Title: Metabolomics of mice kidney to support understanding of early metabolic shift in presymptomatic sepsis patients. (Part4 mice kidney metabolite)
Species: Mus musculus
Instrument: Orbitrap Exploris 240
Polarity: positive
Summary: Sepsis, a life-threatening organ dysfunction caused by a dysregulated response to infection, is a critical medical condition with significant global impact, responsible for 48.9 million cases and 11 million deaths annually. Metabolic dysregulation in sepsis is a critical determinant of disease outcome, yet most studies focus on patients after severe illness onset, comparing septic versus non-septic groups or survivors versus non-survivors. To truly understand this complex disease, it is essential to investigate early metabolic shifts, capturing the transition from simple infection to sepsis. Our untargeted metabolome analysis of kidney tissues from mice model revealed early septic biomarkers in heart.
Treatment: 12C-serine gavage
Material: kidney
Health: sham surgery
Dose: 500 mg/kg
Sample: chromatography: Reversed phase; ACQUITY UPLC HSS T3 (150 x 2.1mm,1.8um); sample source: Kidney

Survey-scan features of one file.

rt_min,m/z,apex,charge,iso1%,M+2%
6.56,485.327,1.1e7,2,52,-
6.56,522.290,2.9e6,3,95,-
6.56,478.272,1.9e6,2,52,-
6.57,231.170,1.2e7,1,12,-
6.57,304.166,4.7e6,1,19,-
6.57,432.281,4.4e6,1,17,-
6.57,251.139,3.2e6,-,-,-
6.58,243.170,2.7e6,-,-,-
6.58,329.150,2.0e6,-,-,-
6.60,245.186,3.7e7,1,12,1
6.60,267.168,4.2e6,1,12,-
6.60,489.365,2.7e6,-,-,-
6.60,86.096,2.6e6,-,-,-
6.60,558.832,2.5e6,2,65,-
6.61,274.176,3.9e6,1,10,-
6.61,489.275,2.0e6,2,55,-
6.62,401.288,2.8e6,1,18,-
6.62,373.281,2.1e6,1,18,-
6.63,233.150,2.5e6,-,-,-
6.64,194.081,2.8e6,-,-,-
6.64,671.446,2.5e6,1,38,-
6.65,675.387,4.1e6,3,100,-
6.65,377.146,4.0e6,1,20,-
6.65,399.128,2.1e6,-,-,-
6.66,483.762,6.8e6,2,53,-
6.66,476.307,3.2e6,-,-,-
6.66,316.223,3.1e6,1,13,-
6.66,604.985,2.9e6,3,111,-
6.66,853.476,2.4e6,2,88,-
6.67,238.099,6.9e6,1,13,32
6.68,245.186,3.9e7,1,13,-
6.68,430.244,7.7e6,1,23,-
6.68,489.365,3.3e6,-,-,-
6.68,86.096,2.4e6,-,-,-
6.68,172.097,1.9e6,-,-,-
6.69,582.810,6.0e6,2,36,-
6.69,217.155,5.7e6,1,10,-
6.69,582.560,5.0e6,2,87,-
6.69,267.168,4.9e6,1,13,-
6.69,776.410,4.5e6,3,122,-
6.69,221.111,3.9e6,1,16,-
6.69,375.130,1.9e6,-,-,-
6.71,297.127,2.1e6,-,-,-
6.72,696.170,2.9e6,2,47,-
6.72,257.150,2.6e6,-,-,-
6.72,520.333,2.2e6,1,26,-
6.72,695.919,2.1e6,2,102,-
6.72,275.160,1.9e6,-,-,-
6.73,247.165,3.4e6,1,11,-
6.74,318.181,3.7e6,1,20,-
6.75,263.142,4.3e6,-,-,-
6.76,251.139,3.4e6,1,13,-
6.76,566.352,2.0e6,2,66,-
6.77,279.170,1.6e7,1,17,1
6.77,362.208,4.6e6,1,22,-
6.77,301.152,2.0e6,-,-,-
6.78,677.379,4.1e6,2,72,-
6.81,277.158,4.4e6,1,12,-
6.81,401.276,2.5e6,1,20,-
6.82,330.239,5.6e6,1,18,-
6.82,318.181,3.1e6,-,-,-
6.82,352.221,2.6e6,-,-,-
6.83,559.984,5.6e6,3,88,-
6.84,714.902,1.1e7,2,73,-
6.84,696.596,5.6e6,-,-,-
6.84,696.797,4.1e6,-,-,-
6.84,170.118,4.1e6,-,-,-
6.84,696.997,4.0e6,-,-,-
6.84,870.493,3.3e6,2,58,-
6.84,210.110,3.2e6,-,-,-
6.84,696.396,2.6e6,1,39,-
6.84,580.665,2.0e6,3,78,-
6.85,279.170,2.4e7,1,16,2
6.85,648.365,3.5e6,2,77,-
6.85,301.152,3.4e6,1,17,-
6.86,684.386,2.6e6,2,66,-
6.86,668.113,2.4e6,-,-,-
6.86,667.862,2.0e6,2,111,-
6.87,472.313,2.2e6,-,-,-
6.88,585.385,2.1e6,2,59,-
6.89,732.937,2.3e6,-,-,-
6.90,159.065,4.8e6,-,-,-
6.90,708.716,4.4e6,3,101,-
6.90,236.113,3.6e6,-,-,-
6.92,245.186,3.5e7,1,13,1
6.92,217.107,5.2e6,1,13,-
6.92,313.155,4.4e6,1,16,-
6.92,309.181,3.6e6,1,16,-
6.92,756.399,2.5e6,2,97,-
6.92,836.427,2.0e6,3,124,-
6.93,784.753,4.9e6,3,114,-
6.93,267.168,3.5e6,1,11,-
6.93,146.118,2.5e6,-,-,-
6.94,733.085,8.6e6,3,125,-
6.94,318.181,3.5e6,1,18,-
6.94,502.786,2.9e6,2,53,-
6.97,279.170,4.4e6,-,-,-
6.98,435.240,2.8e6,2,45,-
6.98,719.426,2.0e6,2,80,-
6.99,826.936,2.2e6,-,-,-
6.99,763.480,2.0e6,-,-,-
7.00,618.888,5.7e6,2,66,-
7.00,344.255,2.5e6,1,17,-
7.00,174.112,2.4e6,-,-,-
7.00,196.094,2.4e6,-,-,-
7.00,76.039,2.2e6,-,-,-
7.00,618.350,2.2e6,-,-,-
7.00,763.326,2.1e6,-,-,-
7.00,826.853,2.0e6,-,-,-
7.02,783.685,2.3e6,2,62,-
7.02,760.824,1.9e6,-,-,-
7.02,783.936,1.8e6,-,-,-
7.03,570.847,3.1e6,2,56,-
7.03,585.373,1.9e6,-,-,-
7.04,277.158,8.3e6,1,12,-
7.04,529.330,2.0e6,2,61,-
7.07,819.656,1.9e6,-,-,-
7.08,721.233,6.4e6,-,-,-
7.08,721.066,5.1e6,3,114,-
7.08,865.278,3.9e6,-,-,-
7.08,865.077,3.8e6,1,24,-
7.08,721.568,3.5e6,-,-,-
7.08,865.479,3.4e6,-,-,-
7.08,865.679,2.1e6,-,-,-
7.08,720.898,2.0e6,1,42,-
7.09,540.304,3.4e7,2,59,-
7.09,845.966,2.6e6,-,-,-
7.09,769.335,2.5e6,-,-,-
7.09,846.067,2.3e6,-,-,-
7.09,769.427,2.0e6,-,-,-
7.09,769.244,2.0e6,-,-,-
7.09,769.152,1.8e6,-,-,-
7.10,708.933,9.1e6,2,68,-
7.10,825.213,3.1e6,-,-,-
7.10,812.941,3.0e6,2,89,-
7.10,824.962,2.8e6,2,86,-
7.10,771.445,2.0e6,2,73,-
7.11,241.204,2.2e6,-,-,-
7.13,259.202,3.3e7,1,14,1
7.13,281.184,4.5e6,1,13,-
7.13,517.396,2.0e6,-,-,-
7.14,745.744,1.0e7,-,-,-
7.14,745.577,8.5e6,3,108,-
7.14,746.079,6.4e6,-,-,-
7.14,894.892,5.5e6,-,-,-
7.14,894.692,5.4e6,-,-,-
7.14,894.491,3.9e6,1,16,-
7.14,821.459,3.3e6,2,59,-
7.14,745.411,3.3e6,1,52,-
7.14,895.093,3.2e6,-,-,-
7.14,821.709,3.0e6,-,-,-
7.14,593.329,2.4e6,-,-,-
7.14,159.065,2.1e6,-,-,-
7.14,894.291,2.0e6,1,88,-
7.15,352.160,2.3e7,1,15,-
7.15,275.113,1.2e7,1,14,-
7.15,357.116,3.9e6,-,-,-
7.15,807.202,2.1e6,2,56,-
7.15,807.454,1.8e6,-,-,-
7.16,764.745,4.6e6,-,-,-
7.16,750.407,4.1e6,-,-,-
7.16,750.518,3.7e6,-,-,-
7.16,764.634,3.6e6,3,102,-
7.16,688.371,3.6e6,-,-,-
7.16,688.471,3.3e6,-,-,-
7.16,688.572,3.0e6,-,-,-
7.16,750.295,2.8e6,3,85,-
7.16,688.271,2.7e6,2,45,-
7.16,765.079,2.5e6,-,-,-
7.16,675.567,2.5e6,-,-,-
7.16,675.467,2.4e6,-,-,-
7.16,675.667,2.1e6,-,-,-
7.16,675.367,2.1e6,2,48,-
7.16,860.211,1.9e6,-,-,-
7.16,764.522,1.8e6,3,213,-
7.18,209.201,6.3e6,-,-,-
7.20,840.228,2.8e6,2,59,-
7.20,588.831,1.9e6,2,70,-
7.20,672.384,1.9e6,-,-,-
7.21,756.629,4.8e6,-,-,-
7.21,218.211,4.1e6,-,-,-
7.21,756.430,4.0e6,1,13,-
7.21,756.830,3.9e6,-,-,-
7.21,547.312,3.7e6,2,59,-
7.21,251.185,2.5e6,1,13,-
7.21,757.030,2.2e6,-,-,-
7.22,293.186,1.5e7,1,17,-
7.22,897.994,6.7e6,2,102,-
7.22,749.426,4.4e6,3,120,-
7.22,598.998,4.1e6,3,105,-
7.22,315.168,2.7e6,-,-,-
7.22,869.458,2.4e6,-,-,-
7.24,782.513,4.0e6,-,-,-
7.24,782.613,3.6e6,-,-,-
7.24,782.714,3.5e6,-,-,-
7.24,782.813,3.2e6,-,-,-
7.24,782.414,2.9e6,2,74,-
7.24,257.081,2.5e6,-,-,-
7.25,183.078,3.2e6,-,-,-
7.25,332.197,1.9e6,-,-,-
